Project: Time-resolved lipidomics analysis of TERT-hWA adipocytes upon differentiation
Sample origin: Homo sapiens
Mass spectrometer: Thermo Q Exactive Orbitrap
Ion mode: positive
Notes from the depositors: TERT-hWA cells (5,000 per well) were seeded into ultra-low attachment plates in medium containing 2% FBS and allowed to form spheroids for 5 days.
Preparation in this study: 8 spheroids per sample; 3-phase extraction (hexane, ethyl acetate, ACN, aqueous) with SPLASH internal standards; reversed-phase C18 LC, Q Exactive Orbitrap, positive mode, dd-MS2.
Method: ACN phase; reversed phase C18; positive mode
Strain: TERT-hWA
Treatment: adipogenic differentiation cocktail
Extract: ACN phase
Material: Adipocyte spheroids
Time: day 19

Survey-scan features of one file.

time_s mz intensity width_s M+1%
319 276.119 4.8e4 535 -
319 339.288 4.7e4 75 -
319 538.389 4.3e4 11 -
319 341.158 2.9e4 14 -
321 656.227 1.5e5 13 61
321 357.300 3.8e4 62 -
321 403.362 3.3e4 29 -
321 321.206 3.0e4 19 -
321 273.139 2.9e4 43 -
321 378.322 2.8e4 30 -
324 719.855 3.9e4 19 -
324 906.826 3.8e4 19 -
324 620.776 3.6e4 131 -
324 510.393 3.4e4 16 -
324 327.382 3.0e4 38 -
327 313.163 3.2e4 27 -
327 554.785 3.1e4 19 -
329 310.311 5.5e4 22 -
329 766.779 4.1e4 289 -
329 688.763 3.7e4 22 -
329 262.253 2.9e4 22 -
332 524.453 1.7e5 19 -
332 328.321 1.1e5 27 -
332 473.382 6.5e4 83 -
332 406.352 5.5e4 115 -
335 494.830 1.1e5 311 -
335 464.395 4.0e4 43 -
335 317.886 3.9e4 268 -
335 413.304 3.7e4 38 -
337 480.426 1.4e5 14 -
337 426.842 1.2e5 460 29
337 362.327 4.5e4 110 -
337 401.342 4.4e4 11 -
337 538.801 4.0e4 217 -
337 286.274 3.6e4 54 -
337 295.153 3.5e4 24 -
337 310.223 3.4e4 137 -
337 320.244 3.4e4 38 -
340 478.353 1.0e5 41 -
340 798.589 9.3e4 14 -
340 334.223 7.3e4 1041 -
340 473.322 6.4e4 65 -
340 374.327 5.9e4 121 -
340 360.851 5.5e4 436 -
340 292.864 5.3e4 506 -
340 413.290 5.3e4 48 -
340 310.913 4.1e4 38 -
340 257.100 3.2e4 24 -
340 313.236 2.7e4 41 -
343 300.217 1.6e5 14 -
343 481.255 1.5e5 11 -
343 391.306 1.3e5 35 -
343 290.196 8.1e4 1796 -
343 391.319 6.6e4 32 -
343 524.395 6.2e4 27 -
343 261.149 5.7e4 32 -
343 391.251 5.7e4 65 -
343 364.234 5.6e4 314 -
343 416.813 5.1e4 313 -
343 332.916 5.1e4 276 -
343 316.249 4.8e4 271 -
343 502.411 4.5e4 30 -
343 251.127 3.9e4 255 -
343 334.186 3.7e4 49 -
343 486.798 3.6e4 59 -
343 308.207 3.4e4 16 -
346 436.871 1.8e5 386 -
346 546.343 1.3e5 49 -
346 436.400 1.2e5 16 -
346 532.392 1.2e5 48 -
346 520.364 6.2e4 46 -
346 318.228 6.0e4 844 -
346 304.212 5.8e4 630 -
346 592.404 5.1e4 40 -
346 392.266 4.9e4 163 -
346 436.303 4.2e4 59 -
346 547.410 4.1e4 46 -
346 420.260 3.8e4 124 -
346 322.295 3.7e4 46 -
346 646.460 3.6e4 30 -
346 348.239 3.3e4 14 -
348 422.882 1.5e5 348 -
348 472.437 1.4e5 14 -
348 444.405 1.1e5 16 -
348 420.369 9.9e4 70 -
348 458.421 9.6e4 14 -
348 263.082 6.4e4 1122 -
348 461.309 4.9e4 38 -
348 552.789 4.6e4 321 -
348 376.342 4.1e4 62 -
348 336.238 3.7e4 279 -
348 702.537 3.7e4 33 -
348 434.325 3.1e4 38 -
351 461.364 1.3e5 19 -
351 430.390 1.1e5 14 -
351 572.847 1.1e5 300 -
351 444.369 6.2e4 19 -
351 465.299 5.5e4 19 -
354 546.408 1.1e5 54 -
354 483.292 3.5e4 46 -
